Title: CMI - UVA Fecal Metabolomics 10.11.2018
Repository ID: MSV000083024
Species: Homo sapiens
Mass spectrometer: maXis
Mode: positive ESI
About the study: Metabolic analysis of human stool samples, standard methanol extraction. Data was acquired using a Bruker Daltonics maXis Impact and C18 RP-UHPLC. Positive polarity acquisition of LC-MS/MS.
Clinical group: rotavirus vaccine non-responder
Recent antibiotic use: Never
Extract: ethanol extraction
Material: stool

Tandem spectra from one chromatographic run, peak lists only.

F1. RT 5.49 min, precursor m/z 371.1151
77.0385 -> 4
83.0850 -> 8
91.0532 -> 4
95.0486 -> 8
105.0340 -> 100
106.0380 -> 4
107.0886 -> 5
111.1196 -> 6
125.0939 -> 4
125.1330 -> 4
142.0799 -> 4
148.0902 -> 4
163.0775 -> 64
164.0805 -> 14
168.1480 -> 4
181.1251 -> 4
192.1006 -> 6
194.0248 -> 4
195.2052 -> 4
215.0632 -> 4
227.1263 -> 9
235.0123 -> 4
295.0263 -> 4
296.2262 -> 5
305.9844 -> 5
311.0695 -> 5
313.0578 -> 4
357.1843 -> 4

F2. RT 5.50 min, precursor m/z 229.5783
77.0389 -> 6
79.0506 -> 2
105.0343 -> 100
111.0685 -> 5
117.0012 -> 8
117.0914 -> 4
127.0726 -> 4
134.9630 -> 5
135.0671 -> 5
147.9844 -> 5
149.0571 -> 4
152.9807 -> 5
160.9934 -> 13
163.0620 -> 5
163.0814 -> 21
165.0156 -> 3
174.0942 -> 7
179.0014 -> 28
193.1596 -> 4
196.9913 -> 8
197.0151 -> 29
198.0162 -> 5
205.9861 -> 4
209.0647 -> 19
215.0240 -> 24
218.0715 -> 20

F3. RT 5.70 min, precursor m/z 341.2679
76.0374 -> 1
81.0697 -> 1
93.0700 -> 3
95.0848 -> 4
98.9779 -> 2
105.0334 -> 30
106.0393 -> 3
119.0748 -> 2
121.1036 -> 1
122.0611 -> 1
129.0956 -> 2
130.9984 -> 1
135.1255 -> 2
151.1135 -> 2
163.0757 -> 46
164.0818 -> 2
165.0934 -> 2
180.0986 -> 1
181.0478 -> 1
193.0352 -> 2
195.0481 -> 1
207.1771 -> 1
209.1926 -> 1
220.0812 -> 1
263.0737 -> 2
305.2623 -> 1
316.1464 -> 2
341.2684 -> 100

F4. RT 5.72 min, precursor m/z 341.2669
77.0387 -> 5
78.0405 -> 1
95.0471 -> 2
105.0330 -> 33
105.0727 -> 1
106.0363 -> 1
107.0521 -> 2
121.1033 -> 2
135.1174 -> 2
152.1121 -> 1
153.1245 -> 1
163.0754 -> 57
164.0815 -> 7
197.1568 -> 1
199.0629 -> 2
199.1059 -> 1
211.0633 -> 1
264.2815 -> 2
278.1180 -> 1
279.2339 -> 3
280.1499 -> 2
280.2188 -> 2
289.6953 -> 1
293.2184 -> 1
339.1125 -> 2
339.1608 -> 1
339.2906 -> 1
341.2675 -> 100

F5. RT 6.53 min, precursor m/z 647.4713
81.0323 -> 3
93.0674 -> 3
117.0383 -> 3
133.0821 -> 4
151.0366 -> 5
157.0884 -> 3
185.0992 -> 3
204.1372 -> 3
211.1531 -> 3
237.0586 -> 3
282.1759 -> 3
317.1855 -> 5
337.1082 -> 26
338.1109 -> 5
341.1169 -> 3
347.2608 -> 3
381.3047 -> 3
410.2099 -> 3
487.2778 -> 3
557.3771 -> 5
562.3710 -> 3
570.1042 -> 3
638.2760 -> 4
641.7711 -> 4
644.4494 -> 5
645.3495 -> 5
645.4727 -> 4
647.4722 -> 100

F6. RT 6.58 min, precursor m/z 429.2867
75.0173 -> 6
112.1188 -> 5
115.0759 -> 6
120.8349 -> 5
121.0272 -> 6
125.0254 -> 5
125.0959 -> 6
127.0407 -> 10
133.0661 -> 7
151.0744 -> 38
152.0805 -> 8
169.1906 -> 5
175.9952 -> 6
179.0699 -> 12
180.0783 -> 6
189.0123 -> 5
197.0833 -> 6
207.0667 -> 7
209.0816 -> 5
221.0913 -> 5
223.1370 -> 9
225.0757 -> 92
226.0875 -> 10
255.1110 -> 5
266.2557 -> 6
279.1566 -> 8
283.1575 -> 6
427.3401 -> 100

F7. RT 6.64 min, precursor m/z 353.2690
79.0201 -> 16
85.0668 -> 12
95.0486 -> 15
97.0998 -> 13
113.0793 -> 17
113.9888 -> 16
114.0841 -> 12
117.0752 -> 23
139.1138 -> 16
145.0170 -> 13
149.0580 -> 16
154.0063 -> 12
155.0034 -> 13
169.0282 -> 11
181.0547 -> 11
189.1038 -> 11
203.0258 -> 12
232.9956 -> 12
233.0569 -> 14
260.9012 -> 12
294.2835 -> 11
302.1359 -> 13
329.1570 -> 16
331.3016 -> 20
343.3471 -> 14
351.1250 -> 17
351.2094 -> 17
353.2648 -> 100

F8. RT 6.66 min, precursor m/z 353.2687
77.0425 -> 18
85.0446 -> 16
119.0892 -> 17
131.0887 -> 19
140.9819 -> 13
147.0866 -> 12
152.0976 -> 11
152.8634 -> 21
155.0072 -> 11
157.0204 -> 14
159.1226 -> 13
199.0247 -> 15
205.2133 -> 18
212.1318 -> 19
261.2514 -> 13
267.0175 -> 14
293.1745 -> 14
307.2664 -> 11
313.2872 -> 13
314.2201 -> 14
319.6821 -> 12
331.3057 -> 19
332.2394 -> 14
332.3064 -> 26
333.3099 -> 12
335.3067 -> 11
351.2916 -> 14
353.2640 -> 100

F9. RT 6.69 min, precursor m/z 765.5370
90.0631 -> 5
111.0812 -> 3
131.0343 -> 4
135.1157 -> 4
145.1040 -> 5
163.1118 -> 6
208.1031 -> 4
213.0439 -> 4
221.0682 -> 4
231.0598 -> 4
289.0722 -> 4
307.2581 -> 5
337.0977 -> 3
366.1569 -> 4
405.1524 -> 4
420.7318 -> 3
433.2004 -> 3
437.1790 -> 4
448.2549 -> 4
449.3194 -> 9
451.3228 -> 3
460.3041 -> 4
533.2935 -> 4
762.4435 -> 4
762.4965 -> 4
763.4641 -> 7
763.5332 -> 5
765.5298 -> 100

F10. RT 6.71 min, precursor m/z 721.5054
95.0505 -> 3
100.0855 -> 3
125.0988 -> 5
133.0851 -> 5
137.0982 -> 3
147.1157 -> 3
160.0975 -> 3
164.9977 -> 3
183.0165 -> 3
185.0473 -> 4
189.1270 -> 5
226.1132 -> 3
233.0753 -> 4
257.0656 -> 3
275.2021 -> 3
295.1432 -> 3
361.1666 -> 3
365.1380 -> 3
367.1526 -> 4
391.2043 -> 4
401.7561 -> 3
533.3598 -> 3
584.3170 -> 3
595.0684 -> 3
718.4059 -> 7
719.4426 -> 13
719.4838 -> 10
721.5057 -> 100

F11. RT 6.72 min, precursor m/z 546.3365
83.0480 -> 10
91.0525 -> 10
121.1066 -> 11
140.8938 -> 11
152.1087 -> 10
176.0848 -> 12
196.9870 -> 11
233.0741 -> 12
250.1170 -> 11
261.8019 -> 11
263.0488 -> 100
281.0682 -> 11
298.2526 -> 10
319.1114 -> 80
320.1165 -> 25
337.1035 -> 39
375.1729 -> 56
376.1772 -> 17
383.3083 -> 10
395.7250 -> 10
409.0579 -> 10
431.2354 -> 84
432.2437 -> 24
487.2953 -> 70
509.2641 -> 12
543.3229 -> 11
544.3224 -> 10
544.3849 -> 10

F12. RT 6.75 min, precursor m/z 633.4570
79.0540 -> 2
89.0590 -> 3
95.0903 -> 2
119.0847 -> 2
135.0654 -> 2
165.0932 -> 2
196.1446 -> 2
247.1778 -> 2
254.1347 -> 2
285.1730 -> 2
301.0577 -> 2
307.2618 -> 7
310.2906 -> 2
328.2034 -> 2
329.1574 -> 2
409.0055 -> 3
409.1693 -> 2
426.2730 -> 2
433.2821 -> 2
446.2355 -> 2
513.2726 -> 2
532.3633 -> 2
616.4637 -> 2
630.3506 -> 2
630.4460 -> 2
631.3820 -> 2
631.4363 -> 6
633.4576 -> 100

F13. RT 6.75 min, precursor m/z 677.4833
81.0694 -> 4
125.0813 -> 4
126.1363 -> 4
151.0371 -> 3
153.1018 -> 5
171.0353 -> 5
178.9837 -> 6
270.9842 -> 4
307.2637 -> 7
319.1483 -> 3
321.2094 -> 4
332.1619 -> 5
335.2148 -> 5
337.1085 -> 23
338.1134 -> 4
365.1391 -> 20
366.1458 -> 8
367.1516 -> 5
367.2180 -> 5
379.2905 -> 4
387.2488 -> 4
527.7911 -> 4
599.3450 -> 4
602.2099 -> 4
607.3993 -> 4
674.4346 -> 7
675.4462 -> 8
677.4801 -> 100

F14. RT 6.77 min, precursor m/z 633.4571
89.0593 -> 7
117.0731 -> 4
133.0854 -> 5
143.1042 -> 4
154.1215 -> 3
177.1112 -> 3
208.1346 -> 3
225.1285 -> 3
236.1691 -> 3
247.2482 -> 3
252.9995 -> 3
277.2118 -> 4
290.1943 -> 3
299.1357 -> 3
307.2697 -> 4
318.1884 -> 4
462.2614 -> 4
476.3423 -> 3
485.3743 -> 3
515.3535 -> 3
573.3627 -> 3
587.3790 -> 3
601.3094 -> 3
630.3654 -> 3
630.4135 -> 4
631.4184 -> 15
631.9153 -> 3
633.4546 -> 100

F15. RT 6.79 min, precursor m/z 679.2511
81.0345 -> 10
89.0612 -> 8
105.0360 -> 7
112.0823 -> 7
123.0808 -> 11
138.1346 -> 6
241.1059 -> 8
259.0933 -> 8
265.1477 -> 7
294.1929 -> 7
337.1071 -> 77
338.1172 -> 13
339.1842 -> 7
349.2708 -> 7
365.1385 -> 100
366.1377 -> 34
382.1424 -> 7
397.2247 -> 8
401.1496 -> 7
485.2690 -> 7
491.3044 -> 7
523.3163 -> 8
639.3573 -> 7
675.4481 -> 9
676.5197 -> 8
677.3359 -> 10
677.4366 -> 36
677.5129 -> 9

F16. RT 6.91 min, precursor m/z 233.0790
97.9659 -> 10
99.9869 -> 7
119.0860 -> 10
126.9673 -> 9
130.9797 -> 8
149.9358 -> 7
190.1230 -> 7
193.8688 -> 8
208.9559 -> 20
218.1560 -> 5
221.1535 -> 13
226.1105 -> 15
233.0810 -> 100

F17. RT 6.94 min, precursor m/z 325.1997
78.0421 -> 6
80.0252 -> 6
81.0730 -> 10
115.0425 -> 6
119.0814 -> 6
121.0984 -> 8
123.1185 -> 6
135.1165 -> 7
147.1150 -> 8
151.1534 -> 9
157.0730 -> 7
163.1137 -> 8
167.1435 -> 7
173.9239 -> 10
177.1680 -> 8
191.1068 -> 6
197.0746 -> 8
219.1406 -> 7
236.0240 -> 6
261.8970 -> 6
262.9283 -> 7
269.1366 -> 12
280.1235 -> 7
285.0198 -> 6
285.8794 -> 6
287.0180 -> 9
301.6860 -> 6
325.2016 -> 100

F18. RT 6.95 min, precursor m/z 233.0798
85.0813 -> 7
87.0414 -> 15
91.9608 -> 11
109.9298 -> 13
120.9691 -> 12
122.9657 -> 15
123.9686 -> 9
156.8874 -> 10
172.0876 -> 16
177.9780 -> 9
199.9989 -> 15
209.0297 -> 12
213.8759 -> 13
233.0790 -> 100

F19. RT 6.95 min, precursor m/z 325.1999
100.1160 -> 5
109.1012 -> 4
123.0470 -> 7
128.0715 -> 4
140.9860 -> 5
145.0010 -> 7
147.0717 -> 4
148.9752 -> 4
155.1061 -> 4
164.9987 -> 4
177.0307 -> 5
187.1472 -> 5
188.9996 -> 5
193.1028 -> 5
195.0705 -> 5
199.1777 -> 7
209.0114 -> 4
209.0754 -> 6
210.8757 -> 5
215.8907 -> 5
238.0079 -> 4
265.1364 -> 5
269.1231 -> 4
302.8713 -> 5
307.2668 -> 5
310.3172 -> 6
311.2812 -> 6
325.2013 -> 100

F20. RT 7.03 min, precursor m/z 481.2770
85.1023 -> 4
89.0620 -> 6
93.0311 -> 4
95.0913 -> 7
123.0823 -> 7
128.9845 -> 4
136.1180 -> 4
163.1144 -> 4
183.0696 -> 4
186.0776 -> 4
186.9550 -> 5
192.1335 -> 6
192.9924 -> 5
239.0745 -> 5
268.0630 -> 4
271.0951 -> 4
292.9587 -> 5
294.1432 -> 5
315.2090 -> 4
336.2926 -> 5
351.1387 -> 4
401.3697 -> 5
404.8032 -> 4
423.2407 -> 4
449.2863 -> 5
479.2622 -> 45
479.3834 -> 4
481.2771 -> 100

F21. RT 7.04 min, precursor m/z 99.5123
79.0170 -> 7
83.9932 -> 24
84.9463 -> 13
88.0038 -> 80
89.0031 -> 44
96.9787 -> 12
97.0096 -> 100
98.0067 -> 26

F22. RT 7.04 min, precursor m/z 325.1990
81.0693 -> 13
83.0449 -> 10
95.0839 -> 11
99.1242 -> 15
105.0293 -> 12
109.0614 -> 10
115.9624 -> 19
163.1156 -> 8
165.0959 -> 13
165.1695 -> 9
168.1060 -> 9
181.0792 -> 9
181.1227 -> 9
222.8650 -> 13
230.8947 -> 12
255.1341 -> 11
259.9059 -> 11
261.8987 -> 11
278.8040 -> 9
279.2059 -> 12
279.9089 -> 23
282.2765 -> 8
284.9127 -> 12
285.2649 -> 10
287.0758 -> 13
297.9835 -> 13
323.1585 -> 13
325.1985 -> 100

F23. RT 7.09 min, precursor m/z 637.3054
83.0522 -> 9
93.0711 -> 8
105.0711 -> 9
132.0933 -> 8
137.1015 -> 11
147.1160 -> 14
149.0897 -> 7
183.1067 -> 11
217.0209 -> 7
281.1971 -> 8
295.1117 -> 8
301.0473 -> 7
319.2039 -> 7
325.1939 -> 27
337.0262 -> 60
337.0967 -> 15
338.1151 -> 20
393.0919 -> 24
424.2457 -> 8
490.0231 -> 7
517.1274 -> 7
525.2039 -> 8
577.0220 -> 7
581.2501 -> 72
582.2551 -> 25
634.4465 -> 7
635.4619 -> 10
637.3081 -> 100

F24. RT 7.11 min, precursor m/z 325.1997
97.1023 -> 6
123.1178 -> 8
125.0551 -> 7
141.1306 -> 6
146.9418 -> 6
162.9849 -> 7
171.9749 -> 7
175.1176 -> 6
179.0592 -> 8
180.0801 -> 7
191.1010 -> 8
196.1307 -> 6
201.0798 -> 11
220.8666 -> 6
228.8975 -> 8
235.1021 -> 6
238.9144 -> 8
243.8778 -> 7
244.8810 -> 7
253.2014 -> 6
261.9012 -> 14
263.8932 -> 5
276.1488 -> 7
279.9063 -> 9
284.9120 -> 7
323.1500 -> 7
323.1832 -> 7
325.2025 -> 100

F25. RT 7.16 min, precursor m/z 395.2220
116.9732 -> 27
118.9782 -> 19
125.1346 -> 20
128.9845 -> 30
130.9987 -> 31
139.9985 -> 17
142.9980 -> 24
145.1040 -> 19
147.0118 -> 17
156.9794 -> 25
157.0146 -> 21
158.9816 -> 23
170.9969 -> 44
173.0107 -> 19
174.9919 -> 28
176.9902 -> 32
184.9852 -> 34
189.0089 -> 50
191.0024 -> 25
313.1702 -> 52
331.1782 -> 58
333.1696 -> 22
349.1933 -> 85
350.1961 -> 24
351.1832 -> 50
367.2039 -> 100
368.2153 -> 24
369.2000 -> 31

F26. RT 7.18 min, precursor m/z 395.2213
81.0715 -> 15
115.9657 -> 14
131.0008 -> 15
140.0043 -> 19
143.0015 -> 22
152.9960 -> 16
153.0199 -> 17
154.9644 -> 13
157.0105 -> 21
170.9952 -> 19
173.0140 -> 25
174.9913 -> 92
185.0154 -> 18
189.0076 -> 22
195.0663 -> 18
199.0645 -> 20
273.0992 -> 14
313.1693 -> 37
315.1703 -> 16
331.1810 -> 60
332.1836 -> 17
333.1736 -> 34
349.1901 -> 80
350.1949 -> 16
351.1859 -> 35
367.2003 -> 100
368.2089 -> 29
374.2050 -> 14

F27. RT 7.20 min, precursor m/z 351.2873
93.0663 -> 13
113.0801 -> 10
114.9702 -> 11
116.9859 -> 15
121.1007 -> 12
131.0892 -> 20
153.0547 -> 13
173.9952 -> 7
181.0854 -> 8
221.1187 -> 11
227.1262 -> 5
307.2122 -> 11
317.0628 -> 8
331.2045 -> 7
331.2923 -> 8
333.2683 -> 17
349.1973 -> 14
349.2907 -> 11
351.2901 -> 100

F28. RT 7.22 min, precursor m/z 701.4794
113.0646 -> 4
121.1019 -> 3
123.0411 -> 3
156.8934 -> 4
161.0793 -> 3
184.0751 -> 5
199.1256 -> 3
225.7860 -> 3
237.1165 -> 3
241.0367 -> 3
243.0703 -> 4
285.2217 -> 3
295.2308 -> 5
337.1180 -> 3
343.1184 -> 3
365.1302 -> 3
405.2662 -> 3
413.2119 -> 3
429.3722 -> 3
445.1348 -> 3
465.2206 -> 3
681.4804 -> 3
697.9552 -> 3
698.4106 -> 5
699.3835 -> 4
699.4206 -> 4
699.4531 -> 4
701.4814 -> 100

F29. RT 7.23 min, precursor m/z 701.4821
107.0864 -> 5
133.0843 -> 6
137.1308 -> 5
144.0786 -> 3
151.1119 -> 3
163.0777 -> 4
216.1350 -> 3
221.1417 -> 3
227.1277 -> 3
237.1416 -> 4
267.1603 -> 3
269.0533 -> 4
269.2975 -> 3
282.1917 -> 3
337.2321 -> 3
343.1833 -> 4
377.2919 -> 3
391.2067 -> 5
402.2896 -> 4
425.3973 -> 3
427.3257 -> 3
475.4477 -> 3
502.2898 -> 3
512.4008 -> 3
681.4413 -> 4
697.4351 -> 3
699.4567 -> 5
701.4802 -> 100

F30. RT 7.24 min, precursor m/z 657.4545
81.0657 -> 2
99.0807 -> 7
111.0805 -> 2
121.0998 -> 2
143.1099 -> 3
151.1540 -> 3
156.9956 -> 2
163.0903 -> 3
189.1125 -> 2
228.1337 -> 5
243.1367 -> 2
258.0985 -> 2
263.2006 -> 2
265.2458 -> 4
276.1573 -> 4
292.8070 -> 3
310.2761 -> 3
311.2975 -> 5
312.2966 -> 3
321.2358 -> 2
350.2126 -> 3
353.7367 -> 2
360.1870 -> 2
413.3125 -> 2
437.3371 -> 3
446.2824 -> 3
654.3950 -> 4
657.4577 -> 100

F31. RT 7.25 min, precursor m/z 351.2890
81.0688 -> 10
91.0532 -> 20
113.0800 -> 20
117.0689 -> 21
117.9607 -> 19
123.1164 -> 10
135.0748 -> 16
135.0899 -> 25
142.9847 -> 18
151.9409 -> 16
153.0584 -> 14
161.1357 -> 21
172.0298 -> 14
175.0692 -> 11
181.0825 -> 10
231.1742 -> 15
257.1125 -> 9
291.1560 -> 10
293.1946 -> 11
305.9637 -> 13
307.7874 -> 16
313.2520 -> 8
313.2993 -> 24
327.0211 -> 13
331.0669 -> 24
349.1595 -> 15
349.1990 -> 14
351.2918 -> 100

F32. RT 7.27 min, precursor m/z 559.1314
133.1016 -> 11
139.0748 -> 19
143.0314 -> 10
143.0704 -> 17
157.0977 -> 15
166.0602 -> 12
172.1238 -> 9
207.1219 -> 12
223.0505 -> 9
225.0648 -> 9
227.1353 -> 9
236.1359 -> 8
282.0563 -> 8
283.0441 -> 9
290.9102 -> 9
297.0833 -> 13
300.0682 -> 10
301.1647 -> 16
313.2748 -> 19
373.1142 -> 11
374.1059 -> 10
375.1156 -> 13
405.0663 -> 9
482.0880 -> 9
503.3881 -> 9
539.4042 -> 11
557.3872 -> 21
559.1275 -> 100

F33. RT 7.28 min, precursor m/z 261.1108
84.9369 -> 10
103.0224 -> 12
105.0686 -> 9
111.0407 -> 8
113.0441 -> 13
115.9677 -> 14
156.8898 -> 11
169.1078 -> 21
181.9938 -> 10
189.0063 -> 12
207.0222 -> 5
218.8887 -> 15
224.9488 -> 12
230.8648 -> 12
242.0026 -> 11
261.1103 -> 100

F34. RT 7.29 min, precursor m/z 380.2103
116.9830 -> 21
122.9728 -> 33
131.0013 -> 56
140.9868 -> 31
142.9999 -> 24
145.0154 -> 23
152.9934 -> 26
155.0119 -> 24
157.0162 -> 21
166.9948 -> 19
169.0152 -> 40
170.9930 -> 47
179.0172 -> 19
185.0107 -> 49
189.0064 -> 97
191.0036 -> 31
199.0024 -> 48
199.0241 -> 23
203.0198 -> 23
213.0471 -> 22
217.0366 -> 28
241.0771 -> 28
255.0871 -> 21
337.1659 -> 58
339.1844 -> 100
357.1958 -> 68
358.1978 -> 32
359.1975 -> 28

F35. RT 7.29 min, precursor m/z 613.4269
85.0665 -> 3
102.0672 -> 4
107.0887 -> 7
161.0426 -> 4
173.0965 -> 7
175.1555 -> 3
197.1864 -> 3
209.1161 -> 5
219.1820 -> 4
224.9435 -> 3
227.1281 -> 4
233.1823 -> 3
235.1328 -> 4
267.0633 -> 4
285.1611 -> 3
293.1726 -> 3
317.1689 -> 9
354.2000 -> 5
412.2557 -> 4
473.3178 -> 4
506.1786 -> 4
610.3773 -> 5
610.4777 -> 6
611.3381 -> 4
611.3815 -> 5
611.4000 -> 5
611.8762 -> 4
613.4312 -> 100

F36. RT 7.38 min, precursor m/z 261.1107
109.0802 -> 14
114.0456 -> 14
115.9656 -> 11
116.9702 -> 19
117.9930 -> 8
148.0786 -> 15
151.1139 -> 14
159.1031 -> 9
177.9559 -> 7
192.8740 -> 15
206.1395 -> 6
210.8876 -> 10
217.8877 -> 11
221.0831 -> 9
238.8713 -> 9
242.1571 -> 13
255.8998 -> 16
261.1099 -> 100

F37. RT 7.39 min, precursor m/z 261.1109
109.0998 -> 9
115.9648 -> 6
159.9706 -> 9
160.9769 -> 8
165.1237 -> 9
178.0849 -> 6
179.9894 -> 7
208.1398 -> 12
233.9020 -> 7
234.9104 -> 6
235.8957 -> 14
237.1210 -> 8
245.1545 -> 8
255.9055 -> 8
261.1143 -> 100

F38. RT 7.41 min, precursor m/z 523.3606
98.9751 -> 2
115.0766 -> 2
117.0617 -> 3
123.1149 -> 3
125.0977 -> 2
131.0696 -> 3
135.0755 -> 2
136.9839 -> 2
158.8960 -> 3
177.1163 -> 3
184.0034 -> 2
189.1222 -> 2
211.0936 -> 2
217.0258 -> 2
227.1271 -> 4
263.0620 -> 3
274.1417 -> 2
295.1216 -> 2
299.2491 -> 2
318.2109 -> 3
319.9571 -> 2
337.1043 -> 3
397.0188 -> 3
461.0752 -> 3
506.3685 -> 2
509.3671 -> 2
521.3057 -> 17
523.3661 -> 100

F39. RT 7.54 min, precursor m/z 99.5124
75.9445 -> 4
76.9355 -> 6
78.9985 -> 10
84.9950 -> 5
86.9410 -> 4
88.0059 -> 46
89.0024 -> 23
96.9686 -> 5
97.0096 -> 100
98.0070 -> 6

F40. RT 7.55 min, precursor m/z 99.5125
78.9990 -> 19
87.8989 -> 5
88.0047 -> 58
89.0013 -> 9
93.0549 -> 4
93.9999 -> 6
97.0098 -> 100
98.0075 -> 24

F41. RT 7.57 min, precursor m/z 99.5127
78.9966 -> 18
83.9985 -> 7
88.0042 -> 71
89.0002 -> 16
97.0102 -> 100
98.0069 -> 39

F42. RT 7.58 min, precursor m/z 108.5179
88.0073 -> 35
90.0638 -> 59
97.0123 -> 53
106.0145 -> 100

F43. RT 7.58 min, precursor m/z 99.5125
78.9990 -> 8
81.0708 -> 8
83.9368 -> 5
83.9962 -> 7
88.0041 -> 63
89.0015 -> 8
97.0095 -> 100
98.0078 -> 17

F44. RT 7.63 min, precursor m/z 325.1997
88.9487 -> 7
93.0359 -> 8
93.0728 -> 14
101.0642 -> 11
105.0139 -> 10
113.0605 -> 7
115.9591 -> 7
137.0545 -> 7
199.0252 -> 8
210.8894 -> 9
216.8927 -> 8
220.2201 -> 8
228.0459 -> 12
228.9079 -> 7
243.8941 -> 8
244.8881 -> 9
245.8873 -> 8
257.8930 -> 8
261.8984 -> 32
263.8871 -> 9
264.8811 -> 8
278.1458 -> 7
279.9079 -> 8
280.8922 -> 8
283.1143 -> 9
289.1014 -> 8
299.8831 -> 8
325.2000 -> 100

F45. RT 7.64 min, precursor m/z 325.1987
113.0984 -> 10
115.9665 -> 10
116.9756 -> 15
121.0995 -> 7
133.9660 -> 7
176.1064 -> 13
176.9833 -> 7
180.0570 -> 12
182.0185 -> 8
192.8719 -> 8
194.8723 -> 7
194.8900 -> 8
210.8826 -> 10
211.8608 -> 7
211.8822 -> 9
217.1894 -> 8
218.0894 -> 7
228.8945 -> 8
230.0878 -> 9
230.8696 -> 8
243.8833 -> 16
251.1331 -> 8
251.9136 -> 11
261.8676 -> 10
261.8939 -> 22
279.9055 -> 23
281.9084 -> 8
325.1982 -> 100

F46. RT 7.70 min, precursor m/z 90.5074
84.9498 -> 39
88.0032 -> 100

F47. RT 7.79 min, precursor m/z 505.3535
82.0734 -> 7
99.0429 -> 8
105.0688 -> 5
111.0794 -> 6
114.1404 -> 7
114.9633 -> 9
122.9748 -> 6
123.0451 -> 8
153.0171 -> 7
164.9210 -> 7
179.0123 -> 10
181.0858 -> 6
181.1203 -> 5
206.0951 -> 6
212.9938 -> 6
229.1068 -> 7
253.9022 -> 7
259.1195 -> 9
262.2186 -> 5
283.1197 -> 6
285.1380 -> 8
367.2160 -> 6
440.3633 -> 7
473.3736 -> 7
491.3575 -> 7
503.3430 -> 66
503.4528 -> 9
505.3513 -> 100

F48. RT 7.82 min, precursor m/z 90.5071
74.9637 -> 59
79.0009 -> 72
79.9931 -> 66
83.0475 -> 80
88.0037 -> 100

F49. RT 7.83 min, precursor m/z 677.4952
86.0664 -> 11
87.0336 -> 11
97.0630 -> 15
99.0812 -> 29
108.0863 -> 53
115.0775 -> 33
117.0910 -> 34
163.9172 -> 10
166.1219 -> 11
175.1374 -> 22
176.1400 -> 10
185.0118 -> 10
233.1702 -> 11
253.1000 -> 11
289.2092 -> 14
301.0687 -> 12
309.2249 -> 23
333.2422 -> 24
336.1985 -> 12
337.1054 -> 100
338.1092 -> 13
351.1791 -> 10
365.1405 -> 39
425.3238 -> 10
674.4383 -> 13
674.5101 -> 11
675.4424 -> 24
675.4940 -> 19

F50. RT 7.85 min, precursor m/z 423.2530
80.0249 -> 21
95.0874 -> 36
99.0827 -> 21
109.0998 -> 33
115.9659 -> 19
133.1026 -> 18
143.0013 -> 44
151.1458 -> 19
152.9956 -> 21
174.9874 -> 33
176.9957 -> 23
177.1658 -> 24
180.9900 -> 47
183.0178 -> 24
184.9822 -> 21
205.2006 -> 27
248.2161 -> 19
283.0781 -> 18
285.1457 -> 27
341.1983 -> 19
359.2125 -> 26
361.1974 -> 21
367.2224 -> 18
377.2200 -> 100
379.2150 -> 49
395.2362 -> 84
397.2313 -> 27
421.2258 -> 26

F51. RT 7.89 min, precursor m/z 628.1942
149.0480 -> 14
167.0541 -> 19
207.0312 -> 25
223.0629 -> 56
225.0434 -> 27
228.8164 -> 12
248.9931 -> 14
267.0024 -> 36
268.0065 -> 11
268.9796 -> 20
277.2099 -> 13
281.0535 -> 43
285.0092 -> 33
297.0887 -> 29
298.0892 -> 13
299.0638 -> 37
300.0591 -> 17
313.1608 -> 13
343.7148 -> 12
349.0769 -> 11
355.0711 -> 100
356.0744 -> 22
357.0702 -> 14
371.1021 -> 35
372.1004 -> 36
373.0864 -> 14
386.1544 -> 15
429.0874 -> 11
